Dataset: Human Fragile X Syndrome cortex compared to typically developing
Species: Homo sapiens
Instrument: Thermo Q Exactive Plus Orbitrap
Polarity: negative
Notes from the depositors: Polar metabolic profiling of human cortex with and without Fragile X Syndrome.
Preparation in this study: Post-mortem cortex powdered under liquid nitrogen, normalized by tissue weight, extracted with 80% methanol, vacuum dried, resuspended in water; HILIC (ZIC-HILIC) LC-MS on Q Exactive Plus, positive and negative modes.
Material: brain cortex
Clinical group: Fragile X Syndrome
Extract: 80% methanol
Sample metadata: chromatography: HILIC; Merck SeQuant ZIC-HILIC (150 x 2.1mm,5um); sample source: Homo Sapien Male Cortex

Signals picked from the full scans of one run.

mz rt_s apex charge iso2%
274.074 371 4.2e4 1 -
294.027 371 3.4e4 - -
89.030 371 3.2e4 - -
121.049 372 2.4e5 - -
89.027 372 1.2e5 - -
104.034 372 4.5e4 - -
113.047 372 3.6e4 - -
116.070 374 2.4e5 - -
174.016 374 5.7e4 - -
89.031 374 4.6e4 - -
125.004 374 3.4e4 - -
227.999 374 3.2e4 - -
124.995 375 1.2e5 - -
203.067 375 8.1e4 - -
136.051 375 4.4e4 - -
242.078 377 3.1e5 - -
317.019 377 3.0e5 1 -
346.082 377 1.1e5 1 -
272.972 377 1.0e5 - -
225.024 377 6.0e4 - -
163.006 377 3.4e4 - -
189.087 378 2.5e5 - -
126.904 378 1.5e5 - -
125.990 378 1.4e5 - -
185.021 378 1.3e5 - -
122.975 378 5.6e4 - -
113.023 378 5.4e4 - -
96.044 378 3.5e4 - -
188.939 378 3.3e4 - -
106.980 379 3.3e5 - -
120.056 379 8.6e4 - -
131.035 379 7.5e4 - -
146.081 379 5.8e4 - -
146.972 379 4.6e4 - -
144.957 379 3.9e4 - -
107.035 381 3.4e5 - -
132.056 381 2.0e5 - -
145.051 381 1.6e5 - -
369.061 381 1.5e5 1 3
148.051 381 8.8e4 - -
118.040 381 7.8e4 - -
376.934 381 7.3e4 - -
134.035 381 6.0e4 - -
136.051 381 5.9e4 - -
122.035 381 5.5e4 - -
186.078 381 5.5e4 - -
185.042 381 4.6e4 - -
918.484 381 4.4e4 - -
124.050 381 4.4e4 - -
201.124 381 4.1e4 - -
175.062 381 3.7e4 - -
162.066 381 3.5e4 - -
89.020 382 1.1e5 - -
125.005 382 4.8e4 - -
194.939 382 4.3e4 - -
89.016 382 3.5e4 - -
115.075 384 2.4e5 - -
101.023 384 1.8e5 - -
158.045 384 1.5e5 - -
130.040 384 6.9e4 - -
265.044 384 6.8e4 1 -
183.040 384 3.3e4 - -
185.092 385 1.1e5 - -
78.958 385 4.1e4 - -
122.966 385 3.7e4 - -
153.029 387 3.1e5 - -
155.045 387 1.1e5 - -
223.028 387 7.5e4 - -
293.115 387 4.9e4 1 -
299.007 387 4.8e4 - -
476.183 387 4.3e4 - -
121.028 388 2.9e5 - -
117.074 388 1.3e5 - -
258.182 388 6.9e4 - -
785.154 388 3.4e4 - -
244.065 390 2.3e5 - -
116.927 390 5.7e4 - -
127.075 390 5.1e4 - -
151.038 390 4.9e4 - -
117.055 391 5.1e4 - -
133.991 391 3.8e4 - -
208.985 391 3.6e4 - -
121.028 392 3.1e5 - -
171.040 392 8.0e4 - -
417.078 392 7.9e4 1 -
191.005 392 3.9e4 - -
170.996 394 1.9e5 - -
215.103 394 7.2e4 - -
258.921 394 5.3e4 - -
233.078 394 5.1e4 - -
391.572 394 4.6e4 - -
213.143 394 4.1e4 - -
186.114 394 4.0e4 - -
94.029 394 3.3e4 - -
166.065 394 3.2e4 - -
344.067 394 5.6e4 - -
151.018 395 8.8e4 - -
150.965 395 5.7e4 - -
174.011 395 3.9e4 - -
206.983 395 3.5e4 - -
